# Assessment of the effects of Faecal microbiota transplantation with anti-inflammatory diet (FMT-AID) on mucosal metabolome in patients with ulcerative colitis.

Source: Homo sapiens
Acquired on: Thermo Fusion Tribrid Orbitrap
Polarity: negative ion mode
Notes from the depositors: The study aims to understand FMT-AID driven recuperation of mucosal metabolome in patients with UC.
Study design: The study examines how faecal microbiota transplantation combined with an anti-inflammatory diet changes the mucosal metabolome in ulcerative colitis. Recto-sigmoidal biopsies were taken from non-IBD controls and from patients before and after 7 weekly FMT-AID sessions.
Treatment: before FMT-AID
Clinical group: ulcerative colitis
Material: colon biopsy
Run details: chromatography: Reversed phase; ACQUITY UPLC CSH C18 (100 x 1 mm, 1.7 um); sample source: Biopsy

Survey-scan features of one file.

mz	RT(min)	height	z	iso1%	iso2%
198.9227	8.10	6.6e3	-	-	-
310.1298	8.10	6.3e3	-	-	-
215.1289	8.10	5.6e3	-	-	-
378.9186	8.13	8.2e4	-	-	-
217.1082	8.13	6.7e4	-	-	-
267.5458	8.13	1.5e4	-	-	-
192.9935	8.13	1.0e4	-	-	-
458.8618	8.13	9.6e3	-	-	-
179.0714	8.13	9.0e3	-	-	-
468.2465	8.13	8.7e3	-	-	-
109.0293	8.13	7.5e3	-	-	-
118.9924	8.13	5.5e3	-	-	-
343.1401	8.16	5.4e4	-	-	-
239.1290	8.16	2.8e4	-	-	-
361.1295	8.16	2.7e4	-	-	-
166.9985	8.16	2.3e4	-	-	-
487.2410	8.16	2.1e4	-	-	-
200.1292	8.16	2.0e4	-	-	-
452.9230	8.16	1.9e4	-	-	-
317.1145	8.16	1.5e4	-	-	-
390.8745	8.16	1.3e4	-	-	-
326.9036	8.16	1.2e4	-	-	-
188.9864	8.16	1.2e4	-	-	-
256.1556	8.16	9.1e3	-	-	-
173.1183	8.16	7.1e3	-	-	-
398.8868	8.16	7.0e3	-	-	-
203.9949	8.16	6.6e3	-	-	-
115.0035	8.16	6.3e3	-	-	-
173.0819	8.19	9.0e4	-	-	-
369.2186	8.19	8.2e4	1	23	-
316.9481	8.19	6.7e4	-	-	-
91.0053	8.19	5.0e4	-	-	-
384.9356	8.19	3.1e4	-	-	-
253.1084	8.19	3.1e4	-	-	-
328.9039	8.19	2.2e4	-	-	-
396.8912	8.19	1.3e4	-	-	-
260.9023	8.19	1.2e4	-	-	-
229.1082	8.19	1.2e4	-	-	-
148.9389	8.19	1.1e4	-	-	-
394.8912	8.19	9.8e3	-	-	-
299.9244	8.19	9.8e3	-	-	-
297.1345	8.19	9.1e3	-	-	-
210.0409	8.19	8.5e3	-	-	-
266.0532	8.19	8.3e3	-	-	-
198.0408	8.19	7.7e3	-	-	-
374.9068	8.19	7.3e3	-	-	-
202.9609	8.19	6.8e3	-	-	-
170.9442	8.19	6.2e3	-	-	-
211.0547	8.22	6.3e4	-	-	-
385.0932	8.22	3.1e4	-	-	-
508.8766	8.22	2.4e4	-	-	-
203.1289	8.22	2.3e4	-	-	-
238.9318	8.22	1.8e4	-	-	-
420.1602	8.22	1.8e4	-	-	-
299.9193	8.22	1.3e4	-	-	-
330.8994	8.22	1.2e4	-	-	-
361.1507	8.22	1.0e4	-	-	-
320.8865	8.22	8.8e3	-	-	-
268.9548	8.22	8.3e3	-	-	-
520.9104	8.22	8.2e3	-	-	-
180.8996	8.22	6.8e3	-	-	-
293.1397	8.25	3.3e4	-	-	-
376.1881	8.25	2.1e4	-	-	-
130.9288	8.25	1.0e4	-	-	-
361.2234	8.25	9.8e3	-	-	-
189.1133	8.25	7.6e3	-	-	-
137.0355	8.25	6.9e3	-	-	-
193.0206	8.27	9.2e4	-	-	-
319.1301	8.27	2.1e4	-	-	-
266.5379	8.27	1.1e4	-	-	-
183.0047	8.27	8.5e3	-	-	-
390.9963	8.30	9.7e4	-	-	-
251.0095	8.30	9.6e4	1	12	-
179.0350	8.30	9.5e4	1	11	-
340.9815	8.30	6.7e4	1	13	41
321.9789	8.30	6.6e4	-	-	-
539.0488	8.30	4.2e4	-	-	-
470.0314	8.30	4.1e4	-	-	-
383.9788	8.30	4.0e4	-	-	-
369.9995	8.30	3.8e4	-	-	-
379.9844	8.30	3.7e4	-	-	-
379.0086	8.30	3.6e4	-	-	-
338.9811	8.30	3.3e4	-	-	-
332.9687	8.30	3.1e4	-	-	-
489.0342	8.30	3.1e4	-	-	-
387.1089	8.30	3.0e4	-	-	-
147.0087	8.30	3.0e4	-	-	-
346.9843	8.30	2.9e4	-	-	-
545.0660	8.30	2.8e4	-	-	-
241.1084	8.30	2.7e4	-	-	-
77.0394	8.30	2.4e4	-	-	-
277.0122	8.30	2.2e4	-	-	-
269.0458	8.30	2.1e4	-	-	-
239.0565	8.30	2.0e4	-	-	-
318.9970	8.30	2.0e4	-	-	-
266.0180	8.30	1.8e4	-	-	-
182.0751	8.30	1.7e4	-	-	-
119.0501	8.30	1.6e4	-	-	-
433.9613	8.30	1.6e4	-	-	-
312.9800	8.30	1.4e4	-	-	-
